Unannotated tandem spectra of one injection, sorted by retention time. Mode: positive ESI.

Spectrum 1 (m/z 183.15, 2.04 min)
Peak m/z;I(rel) [%]
67.0546;2
97.0810;2
105.0843;5
121.1031;4
123.1463;42
125.0699;5
127.0605;12
137.0736;13
140.0923;3
141.1150;17
147.1026;7
151.0553;100
155.1575;38
165.1505;62
166.1912;8
167.9905;11

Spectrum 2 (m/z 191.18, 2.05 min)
Peak m/z;I(rel) [%]
111.0452;4
119.1265;3
121.0882;4
131.1410;15
133.0670;4
145.1239;11
147.0101;46
147.9902;2
149.0923;19
159.1533;28
161.1269;5
163.1587;33
173.0168;100
174.1242;5
176.2084;9

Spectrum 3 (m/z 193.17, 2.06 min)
Peak m/z;I(rel) [%]
105.1360;5
106.9972;3
109.1429;5
113.1315;4
118.9935;8
120.1155;4
121.1051;4
123.1255;3
125.0898;7
131.0956;6
133.0709;43
135.1177;3
137.0756;21
147.1792;12
148.9625;32
151.1912;21
161.0694;51
163.1783;5
164.1845;2
165.2081;40
175.0102;100
176.0893;6
178.1443;7

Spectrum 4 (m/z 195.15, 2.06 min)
Peak m/z;I(rel) [%]
89.0749;4
93.1222;3
95.1037;2
107.0789;8
109.0715;3
112.9496;2
121.0576;14
123.0810;3
124.1523;3
125.1271;6
133.0773;4
135.0638;64
137.1477;13
139.0451;14
145.1447;2
149.1082;19
151.1821;15
153.1054;38
163.1334;92
165.1799;4
167.1404;37
177.0995;100
178.1059;8
180.1305;8

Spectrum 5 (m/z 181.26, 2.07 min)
Peak m/z;I(rel) [%]
95.0923;4
107.0450;9
109.1068;3
111.1320;6
121.0267;37
123.0510;10
125.0443;10
135.0741;26
137.1731;6
139.1102;24
145.0905;5
149.0388;71
153.1397;26
163.1115;100
164.1179;4
166.0359;6

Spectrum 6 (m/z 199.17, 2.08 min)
Peak m/z;I(rel) [%]
100.9844;4
111.1352;4
116.9394;2
121.1639;14
122.9718;2
125.1294;13
128.0025;2
129.1631;11
135.1105;6
139.0515;44
143.1602;22
149.1877;6
153.0672;12
154.0653;3
155.1759;9
157.1347;45
158.0475;2
163.1198;10
167.0789;100
169.0514;11
170.0316;10
171.1226;99
181.1189;93
182.2273;11
184.2339;30
185.1205;4
191.1751;4

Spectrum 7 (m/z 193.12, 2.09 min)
Peak m/z;I(rel) [%]
93.0023;2
97.0111;3
105.1189;6
107.0930;3
109.1352;7
111.1000;3
113.0591;2
119.1206;16
120.1388;6
121.1397;6
122.0940;2
123.1404;4
125.0693;5
131.1497;15
133.1342;47
135.0959;6
137.1614;26
147.1214;14
149.0918;31
150.0935;6
151.1803;33
161.0890;72
163.0420;4
164.0961;4
165.1844;47
175.0972;100
176.0216;7
178.1385;9

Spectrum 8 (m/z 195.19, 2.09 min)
Peak m/z;I(rel) [%]
89.0267;3
93.1159;2
95.1164;2
107.1019;6
111.0811;4
123.0597;5
125.0912;4
131.1053;3
133.1731;7
135.0726;71
136.0009;2
137.1169;6
139.0850;12
149.0602;16
151.1997;12
152.0326;5
153.1016;42
159.1427;6
163.1431;81
165.0297;7
167.1004;43
177.1204;100
178.0908;7
180.1372;8

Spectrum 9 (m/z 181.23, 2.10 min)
Peak m/z;I(rel) [%]
93.1188;4
95.0868;3
107.0652;9
109.1340;4
111.1172;4
121.1072;34
123.1170;12
125.0494;11
135.0765;21
137.1757;8
139.1305;27
145.1242;4
149.1052;73
151.0876;2
153.0628;28
163.0854;100
164.1259;7
166.1235;3

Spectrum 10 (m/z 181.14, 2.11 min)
Peak m/z;I(rel) [%]
93.1096;4
95.0614;3
107.0233;11
109.1494;3
111.1529;4
121.1294;41
123.1177;12
125.1508;9
135.1591;25
137.0468;6
139.0145;23
145.0936;7
149.0213;72
153.1157;29
163.0778;100
164.1340;6
166.1158;4

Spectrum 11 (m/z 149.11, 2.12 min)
Peak m/z;I(rel) [%]
81.0479;3
90.9946;4
105.1019;8
107.1143;20
117.1067;5
119.0762;6
120.0321;2
121.1513;100
122.0865;3
131.1573;42

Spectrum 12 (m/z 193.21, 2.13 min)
Peak m/z;I(rel) [%]
83.0035;3
93.1241;2
105.0791;6
107.1356;4
109.1198;5
111.0760;2
119.0869;13
120.0786;3
123.0888;6
131.1218;18
133.1273;55
137.1105;27
148.9794;30
150.0387;3
151.1560;34
152.1048;2
161.0781;79
163.1756;5
164.1596;3
165.0761;53
175.0595;100
176.0747;10
178.0731;11
178.9321;3

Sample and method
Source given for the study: uncultured eukaryote
Acquired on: LTQ XL
Preparation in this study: Seawater dissolved organic matter extracted on PPL resin, eluted with methanol; LTQ XL mass spectrometry.
Extract: PPL resin solid-phase extraction, methanol eluate
Setting: pier seawater
Method: LTQ XL
Material: marine dissolved organic matter from seawater
Data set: SIO Pierwater Marine DOM extract by PPL Resin
Keywords: Marine DOM
